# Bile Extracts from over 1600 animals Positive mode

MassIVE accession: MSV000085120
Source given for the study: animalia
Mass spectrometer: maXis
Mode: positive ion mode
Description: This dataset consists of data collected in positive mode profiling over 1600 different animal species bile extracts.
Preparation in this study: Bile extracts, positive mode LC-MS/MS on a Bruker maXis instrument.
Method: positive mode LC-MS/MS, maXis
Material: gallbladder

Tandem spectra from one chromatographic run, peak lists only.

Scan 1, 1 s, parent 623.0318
125.9912 (5), 269.9377 (5), 289.9454 (8), 290.9260 (4), 291.9388 (5), 311.9498 (4), 329.9566 (4), 331.9550 (12), 351.9584 (9), 353.9567 (5), 391.9732 (4), 393.9704 (20), 395.9637 (4), 413.9731 (14), 415.9724 (13), 455.9865 (21), 457.9836 (8), 475.9943 (21), 477.9890 (38), 478.9783 (5), 540.0065 (100), 541.0117 (12), 558.0172 (33), 623.0320 (99)

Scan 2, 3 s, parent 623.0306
125.9897 (5), 206.9710 (3), 269.9377 (5), 274.9355 (4), 287.9493 (5), 289.9422 (6), 290.9245 (5), 311.9449 (4), 331.9524 (12), 333.9489 (4), 351.9595 (7), 353.9537 (5), 373.9609 (4), 393.9698 (22), 394.9713 (3), 395.9723 (3), 411.9771 (3), 413.9775 (14), 415.9709 (12), 416.9629 (3), 455.9893 (17), 456.9907 (3), 457.9781 (4), 475.9943 (22), 477.9874 (36), 478.9890 (5), 540.0070 (100), 541.0051 (11), 558.0161 (29), 559.0185 (4), 623.0319 (90)

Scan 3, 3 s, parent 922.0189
677.9167 (3), 790.0059 (4), 922.0142 (100)

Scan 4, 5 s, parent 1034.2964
301.1429 (10), 302.1486 (4), 339.2271 (4), 413.1679 (8), 413.2633 (100), 414.2676 (27), 644.0105 (6), 729.3176 (4)

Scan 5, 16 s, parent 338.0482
104.1075 (15), 221.0184 (100), 222.0218 (5), 280.0918 (20)

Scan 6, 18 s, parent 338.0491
104.1068 (20), 221.0191 (100), 222.0074 (3), 280.0899 (25)

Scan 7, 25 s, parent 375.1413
102.0516 (3), 114.0584 (6), 127.0517 (3), 151.0523 (3), 155.0466 (9), 157.0647 (3), 159.0766 (4), 169.0487 (4), 175.0872 (3), 183.1175 (3), 184.9852 (4), 185.0568 (17), 185.0982 (3), 193.0427 (3), 197.0934 (4), 199.0697 (4), 201.0467 (3), 211.1097 (12), 212.0514 (4), 226.0659 (4), 255.1132 (4), 261.0186 (6), 261.0710 (27), 269.1092 (18), 271.0844 (3), 271.1341 (6), 283.1039 (5), 283.1349 (6), 287.0142 (3), 294.1378 (3), 299.0358 (3), 299.1236 (36), 300.1168 (3), 301.1116 (3), 329.1286 (18), 375.1396 (100)

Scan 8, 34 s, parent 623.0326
125.9930 (5), 204.9727 (6), 245.9420 (4), 248.9816 (4), 289.9398 (9), 290.9263 (6), 291.9362 (5), 311.9490 (5), 329.9587 (5), 331.9554 (13), 333.9485 (5), 351.9583 (7), 352.9451 (4), 353.9537 (5), 354.9387 (4), 371.9704 (4), 373.9601 (7), 391.9753 (4), 393.9698 (27), 394.9599 (4), 395.9646 (4), 413.9729 (19), 415.9706 (22), 416.9583 (4), 455.9875 (17), 457.9777 (6), 475.9937 (25), 477.9895 (42), 478.9905 (6), 494.0093 (4), 539.8864 (5), 540.0071 (100), 541.0082 (16), 558.0170 (35), 559.0076 (4), 623.0323 (89)

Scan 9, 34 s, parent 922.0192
104.1102 (4), 221.0114 (7), 222.0139 (5), 280.0873 (18), 301.1360 (5), 644.0031 (5), 644.9544 (4), 922.0107 (100)

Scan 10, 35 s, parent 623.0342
125.9923 (5), 204.9733 (6), 269.9331 (6), 287.9437 (5), 289.9420 (9), 290.9254 (4), 291.9391 (4), 292.9224 (5), 311.9505 (5), 331.9502 (10), 333.9398 (4), 349.9667 (4), 351.9597 (7), 352.9451 (4), 353.9562 (4), 393.9706 (23), 395.9717 (6), 413.9717 (16), 415.9718 (17), 455.9838 (19), 457.9801 (7), 475.9941 (23), 476.9962 (4), 477.9875 (42), 478.9772 (4), 539.9033 (9), 540.0068 (100), 541.0074 (14), 558.0170 (29), 602.0277 (4), 623.0333 (100)

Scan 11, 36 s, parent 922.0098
104.1078 (6), 181.1040 (4), 221.0214 (5), 280.0550 (5), 280.0898 (26), 287.9633 (5), 301.1312 (8), 413.2537 (5), 693.9893 (5), 922.0139 (100)

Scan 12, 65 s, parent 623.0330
248.9806 (3), 267.9428 (4), 269.9416 (4), 274.9271 (3), 287.9437 (5), 289.9392 (8), 290.9300 (4), 291.9367 (5), 311.9496 (4), 329.9550 (5), 331.9523 (13), 333.9538 (5), 351.9629 (8), 353.9535 (5), 354.9404 (3), 373.9662 (5), 391.9787 (5), 393.9684 (21), 395.9641 (4), 411.9825 (4), 413.9764 (12), 415.9716 (16), 455.9846 (20), 457.9840 (7), 475.9932 (30), 476.9953 (4), 477.9872 (41), 478.9792 (4), 493.9997 (3), 540.0063 (100), 541.0096 (12), 558.0178 (34), 559.0201 (4), 623.0315 (89)

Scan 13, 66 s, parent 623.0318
245.9356 (3), 269.9352 (5), 274.9322 (3), 287.9487 (4), 289.9422 (9), 290.9255 (5), 291.9381 (4), 331.9541 (13), 333.9534 (3), 349.9660 (5), 351.9599 (11), 352.9477 (4), 353.9579 (5), 373.9625 (4), 391.9758 (4), 393.9694 (24), 395.9637 (4), 413.9759 (17), 415.9720 (14), 455.9892 (21), 457.9822 (7), 475.9954 (21), 477.9889 (42), 478.9760 (4), 494.0073 (3), 540.0056 (100), 541.0074 (10), 558.0182 (32), 559.0249 (6), 623.0319 (91)

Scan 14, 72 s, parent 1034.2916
301.1333 (11), 302.1205 (4), 413.0360 (5), 413.1780 (4), 413.2645 (100), 414.2645 (24), 415.2804 (5), 576.5400 (4), 594.4719 (5), 644.0125 (5)

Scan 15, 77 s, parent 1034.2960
301.1394 (14), 413.2690 (100), 414.2214 (9), 414.2640 (33), 415.2553 (10), 644.0070 (5)

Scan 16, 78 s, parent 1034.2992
187.1218 (6), 189.0205 (6), 301.1418 (16), 409.4812 (5), 413.2678 (100), 414.2748 (38), 421.2615 (6), 622.0479 (8)

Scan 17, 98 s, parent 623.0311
125.9892 (3), 245.9371 (3), 248.9855 (5), 269.9390 (4), 274.9339 (3), 287.9484 (5), 289.9427 (9), 290.9273 (5), 291.9323 (4), 311.9516 (4), 329.9579 (5), 331.9549 (13), 333.9513 (6), 349.9603 (3), 351.9589 (10), 352.9452 (4), 353.9594 (5), 354.9427 (4), 373.9556 (7), 393.9713 (24), 395.9694 (5), 411.9706 (3), 413.9750 (13), 414.9703 (3), 415.9719 (14), 455.9881 (21), 457.9861 (5), 475.9945 (26), 477.9883 (45), 478.9894 (4), 540.0052 (100), 541.0096 (12), 558.0150 (33), 559.0204 (6), 602.0209 (4), 623.0323 (92)

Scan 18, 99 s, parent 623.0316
125.9929 (5), 204.9739 (4), 248.9813 (4), 269.9371 (5), 274.9341 (3), 287.9455 (7), 289.9407 (8), 290.9184 (4), 291.9434 (4), 309.9495 (4), 311.9457 (4), 329.9550 (5), 331.9506 (13), 333.9478 (5), 349.9566 (3), 351.9601 (11), 353.9565 (6), 373.9644 (4), 391.9720 (5), 393.9698 (27), 395.9637 (5), 413.9772 (20), 415.9688 (16), 416.9507 (4), 455.9856 (23), 457.9831 (6), 475.9939 (26), 477.9869 (40), 478.9898 (5), 540.0061 (100), 541.0096 (12), 558.0155 (33), 559.0175 (4), 602.0217 (4), 623.0311 (98)

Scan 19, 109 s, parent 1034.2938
189.0150 (5), 299.0291 (4), 301.1399 (10), 331.8850 (4), 413.1795 (9), 413.2660 (100), 414.2682 (28), 644.0147 (4)

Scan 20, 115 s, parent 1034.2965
301.0717 (5), 301.1365 (11), 302.1324 (6), 413.1325 (6), 413.1706 (10), 413.2643 (100), 414.2686 (38), 415.2748 (8), 758.9142 (7), 943.9950 (6)

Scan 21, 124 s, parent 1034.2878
301.1309 (11), 302.1463 (6), 413.1721 (6), 413.2616 (100), 414.2159 (5), 414.2639 (26), 441.1207 (6), 455.2998 (6)

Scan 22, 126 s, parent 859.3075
157.0637 (10), 158.0635 (6), 191.1508 (5), 199.0181 (26), 225.1248 (11), 242.0688 (5), 265.1152 (100), 266.1205 (14), 267.1694 (5), 355.1145 (6), 421.2434 (5), 441.1475 (52), 442.1480 (9), 457.1263 (5), 459.1638 (5), 622.0056 (9), 705.1169 (5)

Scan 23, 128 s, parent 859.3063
157.0681 (9), 199.0171 (11), 225.1136 (6), 242.1636 (3), 265.0565 (3), 265.1169 (100), 266.0797 (4), 266.1169 (10), 267.1263 (4), 332.0369 (4), 354.1321 (3), 419.2028 (3), 441.1450 (44), 442.1464 (9), 443.1440 (5), 654.1372 (3)

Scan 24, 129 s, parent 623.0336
245.9364 (4), 269.9391 (3), 287.9434 (4), 289.9425 (7), 290.9261 (5), 291.9401 (4), 311.9447 (4), 329.9553 (4), 331.9506 (12), 333.9458 (4), 351.9589 (11), 352.9432 (4), 353.9526 (4), 371.9687 (4), 373.9649 (5), 393.9708 (21), 395.9677 (5), 413.9711 (14), 414.9559 (4), 415.9728 (14), 455.9882 (19), 457.9838 (7), 475.9927 (27), 476.9986 (4), 477.9891 (38), 478.9854 (5), 540.0059 (98), 541.0077 (10), 558.0201 (31), 559.0172 (4), 623.0318 (100)

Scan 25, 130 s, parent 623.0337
125.9936 (5), 204.9718 (4), 267.9441 (4), 287.9491 (5), 289.9401 (8), 291.9410 (4), 292.9220 (4), 311.9475 (4), 329.9577 (5), 331.9547 (17), 333.9483 (4), 349.9653 (4), 351.9617 (11), 352.9462 (4), 353.9569 (8), 391.9828 (4), 393.9697 (26), 395.9600 (5), 411.9837 (4), 413.9758 (15), 415.9723 (17), 455.9870 (20), 457.9826 (8), 475.9939 (23), 477.9897 (45), 478.9815 (8), 540.0054 (100), 541.0115 (12), 558.0169 (33), 559.0204 (3), 623.0320 (91)

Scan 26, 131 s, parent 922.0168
135.0061 (3), 238.1138 (3), 491.3036 (3), 679.9822 (3), 789.9991 (3), 922.0109 (100)

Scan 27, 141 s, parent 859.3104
157.0637 (4), 199.0224 (13), 225.1237 (8), 265.1154 (100), 266.1168 (10), 441.1474 (45), 442.1422 (15), 443.1393 (4)

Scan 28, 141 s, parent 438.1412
140.9949 (5), 141.0180 (10), 157.0606 (100), 158.0637 (18), 199.0211 (20), 209.0009 (4), 225.1249 (47), 226.1146 (5), 249.0379 (3), 250.0352 (3), 265.1146 (60), 281.0860 (4), 299.0828 (8), 317.1025 (19), 318.0883 (5), 335.1083 (12), 341.0346 (3), 345.0403 (4), 359.0965 (6), 359.1174 (7), 369.1050 (4), 387.1141 (4), 411.1171 (3), 413.1143 (4), 415.1045 (4)

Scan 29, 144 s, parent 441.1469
97.0249 (8), 129.0691 (5), 139.1050 (5), 141.0198 (6), 157.0228 (5), 157.0606 (86), 158.0612 (12), 163.0087 (4), 198.9692 (4), 199.0197 (38), 213.0339 (4), 217.0336 (8), 226.1294 (4), 247.0316 (4), 249.0416 (10), 263.0753 (4), 265.1158 (100), 266.0912 (7), 266.1176 (6), 275.0370 (5), 289.0692 (5), 293.0648 (4), 296.9886 (4), 299.1006 (5), 307.1118 (5), 308.1112 (4), 317.0490 (5), 317.1023 (36), 318.1110 (13), 319.0878 (4), 335.1108 (6), 336.1133 (5), 359.1183 (5), 369.0676 (4), 415.0867 (4), 438.4426 (4)

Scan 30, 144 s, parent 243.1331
97.0282 (28), 114.0573 (23), 129.0704 (7), 132.0656 (5), 157.0614 (100), 158.0574 (7)

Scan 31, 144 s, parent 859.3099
157.0629 (4), 199.0189 (16), 225.1226 (8), 265.1161 (100), 266.1191 (11), 441.1469 (53), 442.1496 (11), 457.1051 (4)

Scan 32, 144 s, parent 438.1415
139.1109 (4), 141.0155 (5), 157.0180 (5), 157.0618 (100), 158.0675 (15), 181.0126 (3), 199.0228 (16), 225.1196 (30), 226.1296 (8), 232.9930 (3), 249.0448 (6), 265.1143 (51), 291.0487 (4), 317.0305 (3), 317.0997 (21), 318.0911 (4), 335.1073 (9), 336.1180 (6), 340.1345 (3), 359.1092 (7), 371.1096 (3), 387.1093 (3), 397.0932 (4), 413.1289 (3), 415.0981 (6)

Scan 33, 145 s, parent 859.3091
157.0631 (5), 199.0218 (22), 225.1227 (8), 226.1289 (4), 265.1146 (100), 266.1203 (11), 306.1416 (3), 359.1080 (3), 441.1488 (45), 442.1136 (4), 442.1548 (12), 443.1482 (3)

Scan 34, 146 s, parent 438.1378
139.1171 (4), 141.0162 (5), 157.0130 (6), 157.0604 (100), 158.0578 (8), 181.0081 (5), 199.0219 (14), 225.0772 (4), 225.1236 (41), 226.1255 (9), 227.1375 (3), 243.1217 (4), 243.1396 (4), 261.1521 (3), 263.1339 (4), 265.1152 (57), 299.0855 (7), 317.0988 (16), 335.0995 (5), 340.1190 (5), 359.0957 (6), 359.1172 (9), 387.1097 (4), 415.1072 (5)

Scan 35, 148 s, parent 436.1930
141.0163 (7), 157.0227 (4), 157.0609 (100), 158.0621 (6), 225.1224 (17), 226.1285 (6), 231.0320 (4), 249.0408 (9), 281.0648 (4), 299.0904 (9), 317.0979 (20), 335.1100 (7), 359.1155 (8)

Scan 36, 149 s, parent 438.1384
141.0177 (9), 157.0613 (100), 158.0651 (6), 199.0210 (16), 225.1220 (36), 226.1286 (7), 249.0465 (3), 265.0737 (4), 265.1130 (28), 281.0817 (4), 299.0915 (5), 317.1028 (24), 318.1011 (5), 335.1108 (8), 336.1171 (3), 340.1130 (4), 341.1013 (4), 359.1118 (10), 387.1092 (3)

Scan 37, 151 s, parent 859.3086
157.0618 (9), 199.0206 (37), 225.1251 (13), 243.1299 (5), 265.1147 (100), 266.1196 (15), 441.1464 (59), 442.1485 (11), 457.1140 (5), 475.1281 (7)

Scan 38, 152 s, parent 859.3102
157.0611 (9), 199.0217 (31), 225.1231 (10), 243.1328 (4), 265.1158 (100), 266.1195 (15), 441.1471 (67), 442.1461 (10), 457.1117 (5), 475.1244 (5)

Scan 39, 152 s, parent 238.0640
95.0912 (8), 96.0487 (6), 97.0316 (6), 112.0684 (6), 114.0595 (9), 116.9837 (15), 124.1092 (6), 129.0217 (6), 129.0645 (6), 134.9947 (7), 140.1018 (10), 155.0496 (11), 157.0609 (100), 158.0628 (12), 168.0998 (6), 183.0801 (15), 211.1066 (32), 212.1044 (6), 224.0263 (6), 231.0265 (18)

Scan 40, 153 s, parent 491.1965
157.0616 (100), 158.0623 (10), 225.0423 (4), 225.0731 (5), 225.1234 (69), 226.1217 (8), 229.0929 (8), 243.1354 (6), 297.1561 (4)
